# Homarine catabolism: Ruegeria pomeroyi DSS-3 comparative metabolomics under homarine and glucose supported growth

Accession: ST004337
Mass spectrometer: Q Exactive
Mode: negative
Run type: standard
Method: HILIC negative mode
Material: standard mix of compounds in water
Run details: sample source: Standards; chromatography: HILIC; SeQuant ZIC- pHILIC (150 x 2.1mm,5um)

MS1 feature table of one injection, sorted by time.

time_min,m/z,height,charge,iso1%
5.57,194.9392,6.3e4,-,-
5.59,265.1574,3.8e4,-,-
5.64,474.2858,4.6e4,-,-
5.64,195.9053,3.9e4,-,-
5.64,294.1792,3.8e4,-,-
5.65,61.0169,1.3e5,-,-
5.70,123.9010,3.7e4,-,-
5.73,61.0007,2.6e5,-,-
5.74,84.9894,5.2e4,-,-
5.74,68.9945,4.1e4,-,-
5.76,175.0617,1.2e5,-,-
5.76,113.0345,9.8e4,-,-
5.76,238.1275,6.6e4,-,-
5.76,179.0566,6.1e4,-,-
5.76,72.9918,5.0e4,-,-
5.79,214.0812,1.2e5,-,-
5.80,257.2393,4.4e4,-,-
5.82,61.0167,1.2e5,-,-
5.83,61.0035,4.9e4,-,-
5.85,92.0493,9.2e4,-,-
5.85,339.1998,4.7e4,-,-
5.87,68.0129,3.1e5,-,-
5.87,133.0509,2.8e5,-,-
5.87,105.0446,2.7e5,-,-
5.87,121.0508,2.7e5,-,-
5.87,134.0349,2.5e5,-,-
5.87,171.0668,2.5e5,-,-
5.87,163.0616,2.4e5,-,-
5.87,131.0353,2.4e5,-,-
5.87,150.0663,2.2e5,-,-
5.87,123.0552,2.1e5,-,-
5.87,157.0510,2.0e5,-,-
5.87,138.0662,1.7e5,-,-
5.87,159.0667,1.6e5,-,-
5.87,177.0773,1.6e5,-,-
5.87,122.0347,1.6e5,-,-
5.87,175.0617,1.2e5,-,-
5.87,173.0823,1.1e5,-,-
5.87,198.0779,1.1e5,-,-
5.87,108.0555,1.0e5,-,-
5.87,189.0774,1.0e5,-,-
5.87,96.0554,9.9e4,-,-
5.87,173.0460,9.5e4,-,-
5.87,162.0776,8.7e4,-,-
5.87,187.0618,8.4e4,-,-
5.87,160.0507,7.6e4,-,-
5.87,146.0349,6.6e4,-,-
5.87,165.0772,6.6e4,-,-
5.87,160.0619,6.4e4,-,-
5.87,119.0239,6.2e4,-,-
5.87,225.0890,6.1e4,-,-
5.87,174.0777,5.9e4,-,-
5.87,116.0242,5.8e4,-,-
5.87,185.0823,5.7e4,-,-
5.87,150.0299,5.3e4,-,-
5.87,133.0396,5.0e4,-,-
5.87,156.0558,4.8e4,-,-
5.87,164.0820,4.7e4,-,-
5.87,164.0457,4.7e4,-,-
5.87,158.0715,4.6e4,-,-
5.87,191.0568,4.5e4,-,-
5.87,203.0931,3.7e4,-,-
5.88,136.0506,2.8e5,-,-
5.88,130.0400,2.5e5,-,-
5.88,66.0085,2.4e5,-,-
5.88,148.0506,2.3e5,-,-
5.88,110.0348,2.2e5,-,-
5.88,118.0399,2.2e5,-,-
5.88,186.0778,1.9e5,-,-
5.88,147.0666,1.9e5,-,-
5.88,111.0552,1.7e5,-,-
5.88,149.0459,1.5e5,-,-
5.88,95.0238,1.4e5,-,-
5.88,108.0191,1.3e5,-,-
5.88,162.0664,1.2e5,-,-
5.88,146.0713,1.0e5,-,-
5.88,172.0620,1.0e5,-,-
5.88,67.0289,1.0e5,-,-
5.88,76.9868,8.9e4,-,-
5.88,84.0191,8.3e4,-,-
5.88,161.0459,7.3e4,-,-
5.88,190.0728,7.1e4,-,-
5.88,123.0665,7.0e4,-,-
5.88,89.0133,6.4e4,-,-
5.88,94.0034,6.0e4,-,-
5.88,183.0669,5.6e4,-,-
5.88,191.0932,5.3e4,-,-
5.88,94.0286,5.1e4,-,-
5.88,158.0463,4.9e4,-,-
5.88,137.0458,4.5e4,-,-
5.88,94.0398,4.1e4,-,-
5.90,265.1571,3.7e4,-,-
5.91,123.0552,2.1e5,-,-
5.91,85.0395,5.0e4,-,-
5.94,293.1758,1.8e5,-,-
5.94,90.0085,9.2e4,-,-
5.94,141.0004,7.1e4,-,-
5.96,283.6297,4.0e4,-,-
5.97,65.9973,2.5e5,-,-
5.97,164.0457,7.3e4,-,-
5.97,200.0936,5.5e4,-,-
5.97,210.0781,5.2e4,-,-
5.97,92.0322,4.6e4,-,-
5.97,123.0188,4.0e4,-,-
5.99,241.2170,5.0e4,-,-
6.00,117.9275,7.9e4,-,-
6.00,61.0168,7.4e4,-,-
6.00,157.0114,4.1e4,-,-
6.02,88.9868,4.9e4,-,-
6.02,121.0032,4.5e4,-,-
6.04,116.0340,7.5e4,-,-
6.04,206.1624,5.3e4,-,-
6.05,125.0538,5.6e4,-,-
6.07,140.0455,5.5e4,-,-
6.08,136.0393,3.2e5,-,-
6.08,61.0170,7.9e4,-,-
6.08,84.9894,4.2e4,-,-
6.08,157.0861,4.0e4,-,-
6.10,128.0090,4.5e4,-,-
6.10,164.0344,4.2e4,-,-
6.13,112.0221,1.7e5,-,-
6.13,454.1501,7.0e4,-,-
6.13,76.0109,5.6e4,-,-
6.16,244.0653,2.6e5,-,-
6.16,572.1142,1.3e5,-,-
6.16,481.1937,6.0e4,-,-
6.16,402.0916,5.4e4,-,-
6.17,536.1729,1.2e5,-,-
6.19,76.9868,9.9e4,-,-
6.19,89.0132,3.9e4,-,-
6.19,281.0180,3.9e4,-,-
6.21,133.0589,4.8e4,-,-
6.21,101.0344,3.6e4,-,-
6.22,279.0388,1.9e5,-,-
6.22,487.1316,1.9e5,1,30
6.22,265.0441,1.8e5,-,-
6.22,324.9862,4.9e4,-,-
6.24,289.0676,7.3e4,-,-
6.24,322.9884,5.9e4,-,-
6.24,381.0061,4.2e4,-,-
6.24,257.2391,3.7e4,-,-
6.25,281.0359,6.1e4,-,-
6.25,61.0262,5.8e4,-,-
6.25,200.0563,3.9e4,-,-
6.27,133.0397,4.8e4,-,-
6.27,119.0239,4.5e4,-,-
6.27,109.0507,4.2e4,-,-
6.28,360.9981,8.5e4,-,-
6.28,305.0366,6.5e4,-,-
6.28,210.0781,6.1e4,-,-
6.28,138.0298,4.8e4,-,-
6.28,203.0932,3.8e4,-,-
6.30,115.0500,4.0e4,-,-
6.30,112.0142,3.7e4,-,-
6.30,123.9009,3.7e4,-,-
6.31,134.0461,3.2e5,-,-
6.31,121.0508,2.8e5,-,-
6.31,130.0498,1.9e5,-,-
6.31,84.0191,1.2e5,-,-
6.31,144.0655,9.8e4,-,-
6.31,96.9588,7.5e4,-,-
6.31,110.0235,7.4e4,-,-
6.31,95.9749,6.6e4,-,-
6.31,72.9919,5.7e4,-,-
6.31,123.0188,5.4e4,-,-
6.31,87.0187,5.4e4,-,-
6.31,248.0797,5.3e4,-,-
6.31,100.0028,4.9e4,-,-
6.31,78.9656,4.7e4,-,-
6.31,327.0446,4.2e4,-,-
6.33,123.0665,4.7e4,-,-
6.33,226.8659,4.6e4,-,-
6.34,537.1761,4.0e4,-,-
6.34,88.9868,3.7e4,-,-
6.38,183.0669,4.7e4,-,-
6.38,285.2711,3.9e4,-,-
6.41,360.1048,1.2e5,-,-
6.41,157.0860,3.9e4,-,-
6.45,150.0299,4.6e4,-,-
6.45,126.0297,4.2e4,-,-
6.47,174.0776,5.4e4,-,-
6.48,239.1398,1.1e5,-,-
6.50,214.0800,1.3e5,-,-
6.50,152.0456,7.9e4,-,-
6.50,197.0050,5.6e4,-,-
6.50,116.0242,5.2e4,-,-
6.50,123.0664,5.2e4,-,-
6.50,201.0773,4.4e4,-,-
6.50,135.9700,3.9e4,-,-
6.52,214.0812,1.5e5,-,-
6.52,138.0180,5.1e4,-,-
6.53,108.9952,1.7e5,-,-
6.53,135.0666,1.3e5,-,-
6.53,126.9039,1.2e5,-,-
6.53,179.0566,9.9e4,-,-
6.53,151.0615,5.5e4,-,-
6.53,178.0614,4.7e4,-,-
6.53,204.0885,4.6e4,-,-
6.55,190.0728,5.4e4,-,-
6.56,89.0231,1.5e5,-,-
